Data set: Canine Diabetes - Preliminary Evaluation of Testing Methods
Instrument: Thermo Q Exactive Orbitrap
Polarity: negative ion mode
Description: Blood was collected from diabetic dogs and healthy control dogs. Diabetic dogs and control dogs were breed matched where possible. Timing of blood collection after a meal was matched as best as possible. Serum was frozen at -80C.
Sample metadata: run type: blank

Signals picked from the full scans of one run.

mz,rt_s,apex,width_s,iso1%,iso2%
100.9879,306,1.0e5,25,-,-
144.9775,306,2.1e4,1,-,-
304.9138,306,2.6e4,4,-,-
260.8974,308,2.5e4,4,-,-
352.9308,308,2.2e4,2,-,-
256.9006,309,2.7e4,5,-,-
115.0148,309,2.5e4,6,-,-
180.9989,309,2.3e4,4,-,-
256.9552,309,2.5e4,4,-,-
103.0033,309,2.5e4,2,-,-
258.9154,309,2.6e4,7,-,-
89.0751,309,3.2e4,2,-,-
156.9626,309,2.1e4,6,-,-
88.8996,310,2.7e4,2,-,-
90.9798,310,2.4e4,11,-,-
312.8950,310,2.3e4,3,-,-
189.9992,311,2.2e4,3,-,-
100.9879,311,9.7e4,12,-,-
90.9809,311,2.7e4,2,-,-
246.9705,312,3.0e4,6,-,-
231.9316,312,1.9e4,4,-,-
284.9177,313,3.4e4,2,-,-
530.8803,313,2.0e4,1,-,-
203.9833,313,2.1e4,2,-,-
144.9775,316,2.4e4,3,-,-
88.8995,316,2.6e4,1,-,-
162.9884,316,2.4e4,2,-,-
205.8396,317,2.3e4,2,-,-
96.0087,317,2.1e4,2,-,-
111.9733,318,1.9e4,3,-,-
120.0019,318,2.3e4,4,-,-
156.9625,319,2.1e4,4,-,-
140.9860,320,2.5e4,6,-,-
100.9878,320,9.1e4,2,-,-
208.9468,320,2.0e4,5,-,-
88.8992,321,3.0e4,3,-,-
89.0759,322,3.3e4,2,-,-
100.9879,323,9.9e4,18,-,-
148.9546,324,5.4e4,228,-,-
278.9798,324,3.2e4,2,-,-
